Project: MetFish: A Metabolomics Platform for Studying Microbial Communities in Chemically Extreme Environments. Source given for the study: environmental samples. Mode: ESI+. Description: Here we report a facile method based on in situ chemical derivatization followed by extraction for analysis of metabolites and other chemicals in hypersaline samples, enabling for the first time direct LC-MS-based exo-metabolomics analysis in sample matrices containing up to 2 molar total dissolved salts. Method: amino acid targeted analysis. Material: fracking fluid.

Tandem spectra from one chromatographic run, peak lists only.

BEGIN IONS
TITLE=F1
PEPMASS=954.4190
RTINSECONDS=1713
186.0917 100
318.1401 44
319.1466 22
171.1045 18
187.0950 9
320.1512 4
235.0666 4
END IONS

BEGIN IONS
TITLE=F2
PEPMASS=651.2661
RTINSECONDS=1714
319.1479 100
186.0917 42
334.0724 28
250.0536 18
474.2221 17
333.1267 12
320.1510 11
333.1638 7
566.1737 6
202.0866 5
END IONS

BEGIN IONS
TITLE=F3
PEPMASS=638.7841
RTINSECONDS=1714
319.1479 100
320.1509 89
321.1454 17
157.0887 4
171.1044 3
172.0759 3
END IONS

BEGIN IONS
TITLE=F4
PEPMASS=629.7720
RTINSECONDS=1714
319.1479 100
186.0917 97
318.1401 19
171.1046 18
172.0760 17
320.1514 13
187.0949 10
305.1320 9
157.0891 5
311.1896 5
END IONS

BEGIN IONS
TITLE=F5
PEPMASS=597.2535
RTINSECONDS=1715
319.1479 100
320.1509 67
279.1167 42
321.1457 20
156.1386 7
172.0760 6
84.0815 3
280.1202 3
END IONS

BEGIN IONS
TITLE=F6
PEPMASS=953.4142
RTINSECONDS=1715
186.0917 100
318.1402 48
319.1476 47
171.1045 17
320.1509 5
187.0951 5
635.2728 4
235.0666 4
END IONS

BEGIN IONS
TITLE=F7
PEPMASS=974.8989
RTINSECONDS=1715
497.1920 100
497.6935 57
498.1928 24
356.1321 16
393.1162 15
218.0639 13
319.1476 11
347.1267 9
186.0918 7
375.1054 6
END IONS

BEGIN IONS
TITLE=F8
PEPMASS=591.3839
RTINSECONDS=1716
319.1479 100
172.1159 19
320.1512 16
387.1413 10
116.0535 7
186.0914 5
172.0764 4
84.0814 4
321.1470 3
END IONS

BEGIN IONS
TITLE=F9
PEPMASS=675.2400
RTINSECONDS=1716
319.1479 100
356.0956 79
357.0989 35
320.1509 32
174.0917 15
203.0944 14
186.0917 14
171.1043 9
172.0758 7
321.1460 6
END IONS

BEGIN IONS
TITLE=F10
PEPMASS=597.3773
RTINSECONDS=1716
319.1480 100
279.1166 62
320.1510 41
321.1456 25
172.0760 7
156.1387 6
280.1200 6
264.0933 5
END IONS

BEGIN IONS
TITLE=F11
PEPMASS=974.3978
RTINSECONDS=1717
497.1920 100
497.6935 55
498.1927 16
356.1321 15
393.1163 14
218.0639 11
319.1477 10
347.1265 10
186.0917 6
375.1055 6
END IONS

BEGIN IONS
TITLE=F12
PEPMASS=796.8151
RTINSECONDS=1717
186.0917 100
171.1046 64
318.1402 44
187.0951 20
319.1433 14
172.1080 13
320.1381 4
235.0665 4
170.0967 3
END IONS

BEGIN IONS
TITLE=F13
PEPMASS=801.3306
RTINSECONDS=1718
319.1478 100
186.0917 61
318.1402 17
320.1511 13
171.1046 11
187.0950 9
335.0683 8
399.0295 6
172.0754 4
END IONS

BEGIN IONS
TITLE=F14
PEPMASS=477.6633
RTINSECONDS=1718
186.0918 100
171.1046 81
318.1402 24
84.0815 12
187.0953 11
172.1080 10
319.1429 4
235.0664 4
END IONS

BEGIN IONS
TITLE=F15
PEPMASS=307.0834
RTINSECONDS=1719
172.0760 100
84.0815 58
220.9907 38
157.0890 30
223.0063 29
173.0794 28
307.0845 19
158.0923 17
175.0392 11
159.0445 10
END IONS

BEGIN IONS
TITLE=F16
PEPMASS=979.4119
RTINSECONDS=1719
341.1299 100
342.1332 50
186.0918 28
319.1478 26
343.1289 18
318.1395 7
320.1519 7
187.0952 5
171.1048 4
174.0917 3
END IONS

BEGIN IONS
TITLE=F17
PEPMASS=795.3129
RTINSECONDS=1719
186.0917 100
171.1045 66
318.1401 53
187.0950 9
319.1433 8
172.1079 6
235.0666 5
END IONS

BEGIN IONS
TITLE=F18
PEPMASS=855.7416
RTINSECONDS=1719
319.1477 100
186.0917 91
318.1393 25
320.1523 23
171.1048 18
187.0947 13
855.7453 7
321.1468 4
172.0749 4
599.5060 4
END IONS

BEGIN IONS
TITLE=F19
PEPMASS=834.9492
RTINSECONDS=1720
186.0917 100
319.1478 89
318.1403 31
171.1046 18
320.1518 18
187.0949 10
398.2356 3
321.1466 3
END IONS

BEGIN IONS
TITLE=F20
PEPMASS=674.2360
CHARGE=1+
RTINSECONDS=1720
319.1479 100
356.0956 93
174.0916 25
203.0944 23
171.1045 20
355.1726 17
320.1509 13
357.0989 12
170.0968 11
172.0760 9
END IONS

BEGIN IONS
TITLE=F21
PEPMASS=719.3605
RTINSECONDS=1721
319.1479 100
186.0917 20
320.1510 14
171.1044 4
318.1398 4
END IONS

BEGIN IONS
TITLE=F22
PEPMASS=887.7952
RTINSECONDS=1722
186.0917 100
319.1475 63
318.1398 22
187.0948 15
171.1045 13
320.1509 12
421.1117 5
497.1909 4
487.2278 4
170.0963 4
END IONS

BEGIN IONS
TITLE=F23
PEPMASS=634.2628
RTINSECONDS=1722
487.2297 100
443.1801 14
471.1984 13
506.1337 12
319.1478 11
355.1811 10
472.2057 9
486.2221 9
442.1718 8
372.1839 8
END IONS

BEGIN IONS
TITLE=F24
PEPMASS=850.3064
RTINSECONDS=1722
319.1478 100
186.0918 78
318.1401 31
320.1515 18
171.1046 16
187.0955 10
421.1131 9
577.5215 6
341.1304 5
403.1014 3
END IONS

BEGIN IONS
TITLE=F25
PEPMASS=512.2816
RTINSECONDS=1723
512.2844 100
191.1070 91
156.1386 29
135.0807 13
495.1597 12
186.0916 11
174.0916 11
203.0947 6
192.1102 6
171.1043 5
END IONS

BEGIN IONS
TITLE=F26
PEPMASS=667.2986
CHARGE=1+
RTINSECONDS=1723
349.1586 100
319.1479 83
350.1617 13
172.0759 10
320.1509 9
186.0916 8
84.0815 6
321.1273 6
236.0381 5
157.0887 4
END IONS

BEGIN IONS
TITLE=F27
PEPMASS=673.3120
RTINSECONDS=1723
319.1480 100
356.0958 95
355.1728 49
171.1045 13
174.0918 9
170.0968 9
203.0944 6
341.0724 4
172.0764 4
320.1518 4
END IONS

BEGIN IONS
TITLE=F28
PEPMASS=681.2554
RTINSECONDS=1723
319.1479 100
363.1179 50
487.2296 46
250.0536 10
171.1045 10
320.1509 10
488.2334 9
186.0916 9
443.1787 8
190.0867 8
END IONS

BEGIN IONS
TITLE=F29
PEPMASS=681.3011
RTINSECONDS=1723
319.1479 100
487.2296 57
363.1176 49
320.1512 12
250.0535 12
488.2333 11
190.0865 11
443.1792 11
171.1044 10
335.1427 10
END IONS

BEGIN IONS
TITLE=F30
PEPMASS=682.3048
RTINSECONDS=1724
319.1479 100
363.1179 36
320.1510 34
487.2294 28
488.2331 26
364.1202 13
190.0866 13
186.0917 10
174.0917 9
250.0535 9
END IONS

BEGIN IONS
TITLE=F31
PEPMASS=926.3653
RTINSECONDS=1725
319.1479 100
186.0918 40
458.1664 18
320.1509 16
608.2242 12
318.1401 11
171.1052 10
406.0746 8
609.2308 6
187.0949 5
END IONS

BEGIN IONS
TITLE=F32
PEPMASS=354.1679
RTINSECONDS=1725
172.0759 100
120.1056 50
157.0888 39
186.0916 31
174.0916 30
354.1700 29
170.0967 27
171.1044 22
340.1493 13
234.0586 11
END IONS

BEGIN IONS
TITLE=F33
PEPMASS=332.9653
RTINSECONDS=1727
186.0917 100
319.0490 40
84.0815 36
166.9861 29
332.9650 17
250.0537 17
202.0867 14
172.0759 10
171.1045 7
157.0889 6
END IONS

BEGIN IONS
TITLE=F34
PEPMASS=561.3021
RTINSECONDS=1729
281.1539 100
263.1433 44
319.1478 31
186.0916 13
282.1571 12
158.0603 9
320.1506 8
264.1460 5
386.1077 5
174.0910 4
END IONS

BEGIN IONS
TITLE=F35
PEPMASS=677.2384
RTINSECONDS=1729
319.1479 100
356.0957 62
358.0953 60
320.1510 59
357.0991 56
321.1458 51
186.0916 41
174.0918 25
359.0964 24
203.0943 23
END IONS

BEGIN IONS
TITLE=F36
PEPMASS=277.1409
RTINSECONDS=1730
221.1175 100
57.0707 58
165.0549 29
156.1386 24
186.0917 24
116.0533 12
193.1227 12
171.1044 11
222.1209 8
172.1156 7
END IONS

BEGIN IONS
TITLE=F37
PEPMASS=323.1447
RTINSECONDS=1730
323.1485 100
170.0966 38
158.0923 35
84.0814 30
173.0794 27
157.0887 21
172.0759 19
174.0923 18
85.0847 15
234.0587 14
END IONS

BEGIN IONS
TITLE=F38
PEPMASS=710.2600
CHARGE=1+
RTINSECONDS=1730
355.1725 100
356.0957 66
319.1480 50
174.0917 29
203.0945 27
349.1587 20
171.1044 18
186.0918 16
356.1717 15
172.0760 15
END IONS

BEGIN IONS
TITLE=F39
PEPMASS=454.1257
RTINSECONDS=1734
220.0668 100
454.1263 83
219.0591 30
236.0744 21
186.0918 9
221.0685 9
174.0918 9
172.1162 6
116.0533 6
405.0921 5
END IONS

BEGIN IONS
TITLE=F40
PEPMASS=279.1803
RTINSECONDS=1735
264.0931 100
172.0759 49
157.0889 44
223.0757 31
225.0975 20
171.0142 18
171.1047 16
149.0239 13
265.0958 12
170.0965 10
END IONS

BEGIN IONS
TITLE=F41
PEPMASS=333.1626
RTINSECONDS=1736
186.0918 100
166.9861 42
84.0815 34
333.1637 30
319.0490 28
250.0536 16
172.1159 16
172.0761 14
202.0866 11
171.1046 10
END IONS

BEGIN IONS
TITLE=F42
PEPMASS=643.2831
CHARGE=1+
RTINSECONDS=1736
319.1479 100
186.0917 18
320.1510 18
172.0759 8
84.0815 7
171.1045 7
323.1466 6
174.0918 5
321.1462 5
363.1195 4
END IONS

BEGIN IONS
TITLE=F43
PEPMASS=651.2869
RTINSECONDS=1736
186.0917 100
319.1476 29
318.1400 17
171.1046 13
250.0538 11
187.0952 8
333.1273 7
348.1510 6
474.2217 6
320.1511 5
END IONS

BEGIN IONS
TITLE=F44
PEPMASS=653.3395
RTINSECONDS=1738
319.1479 100
335.1428 47
186.0917 39
250.0536 30
190.0865 21
320.1508 11
487.2303 7
171.1045 6
318.1399 6
336.1461 5
END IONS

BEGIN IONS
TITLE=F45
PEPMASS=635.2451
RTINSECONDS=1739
317.1323 100
319.1477 77
186.0916 55
318.1380 24
171.1044 21
487.2298 15
320.1509 8
174.0916 5
172.0760 4
170.0966 4
END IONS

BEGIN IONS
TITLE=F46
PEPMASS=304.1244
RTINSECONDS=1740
172.0760 100
84.0815 29
157.0889 29
202.0689 20
173.0795 8
160.0760 5
156.0812 5
158.0604 4
203.0744 3
END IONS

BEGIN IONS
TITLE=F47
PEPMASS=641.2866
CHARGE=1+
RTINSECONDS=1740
323.1461 100
319.1480 91
320.1510 18
171.1044 12
321.1465 9
172.0760 9
324.1491 8
322.1465 7
186.0916 6
317.1323 6
END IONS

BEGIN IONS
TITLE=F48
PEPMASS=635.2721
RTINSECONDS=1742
317.1324 100
319.1479 75
186.0918 22
171.1044 19
318.1373 18
320.1513 8
487.2305 6
170.0965 3
END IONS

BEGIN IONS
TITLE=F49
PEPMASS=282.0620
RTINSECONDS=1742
263.1435 100
264.1468 32
167.9940 22
87.0811 12
69.0707 5
236.0565 5
115.0759 5
END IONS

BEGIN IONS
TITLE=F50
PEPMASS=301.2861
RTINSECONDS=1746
172.0760 100
240.2325 26
119.9941 16
157.0890 15
160.0759 5
88.0222 4
241.2359 3
END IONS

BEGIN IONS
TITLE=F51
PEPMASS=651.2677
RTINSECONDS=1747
186.0917 100
317.1324 26
250.0536 21
318.1393 20
319.1474 19
335.1428 16
323.1461 15
333.1272 12
187.0953 12
171.1045 12
END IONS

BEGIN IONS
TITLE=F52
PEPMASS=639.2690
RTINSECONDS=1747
317.1324 100
323.1461 99
319.1483 83
320.1513 72
321.1460 26
171.1044 24
186.0917 18
318.1367 16
322.1443 12
324.1493 10
END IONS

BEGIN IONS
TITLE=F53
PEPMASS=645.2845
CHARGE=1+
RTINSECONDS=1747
323.1463 100
319.1482 25
320.1514 18
171.1046 11
321.1456 10
324.1496 9
172.0758 6
203.0941 5
322.1450 5
89.0875 5
END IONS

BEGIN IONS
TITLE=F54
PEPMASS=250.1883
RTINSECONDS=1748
236.0618 100
223.0758 40
193.1227 36
195.0808 35
167.0858 29
250.1888 17
179.0859 16
171.1042 7
194.1262 7
57.0700 6
END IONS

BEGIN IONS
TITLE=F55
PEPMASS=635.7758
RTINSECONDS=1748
319.1482 100
317.1324 83
318.1360 17
171.1045 11
186.0918 10
320.1511 10
172.0758 3
END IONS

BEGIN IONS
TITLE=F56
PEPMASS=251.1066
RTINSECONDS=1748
236.0618 100
223.0758 37
195.0809 32
167.0859 29
179.0859 17
237.0628 14
171.1043 6
205.0639 6
194.1260 5
178.0783 4
END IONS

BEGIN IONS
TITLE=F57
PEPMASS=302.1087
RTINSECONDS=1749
172.0760 100
157.0889 24
240.2326 17
173.0795 9
160.0760 9
83.0737 5
156.0812 5
82.0658 4
227.0766 4
241.2360 4
END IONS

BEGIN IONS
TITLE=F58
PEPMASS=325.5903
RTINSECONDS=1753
223.0757 100
233.0600 65
171.1044 43
251.1065 32
251.0701 30
179.0858 24
89.0874 22
195.0809 21
203.0943 21
224.0791 16
END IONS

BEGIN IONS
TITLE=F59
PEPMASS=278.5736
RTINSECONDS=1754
264.0931 100
172.0759 52
157.0889 36
171.1045 32
223.0758 25
186.0917 18
171.0143 15
225.0976 15
203.0767 14
170.0966 13
END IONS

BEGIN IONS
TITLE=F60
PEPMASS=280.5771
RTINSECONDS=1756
263.1433 100
265.0961 33
235.0485 22
203.0762 21
173.0794 19
167.9939 19
172.0760 15
188.0532 14
273.0655 14
266.0887 11
END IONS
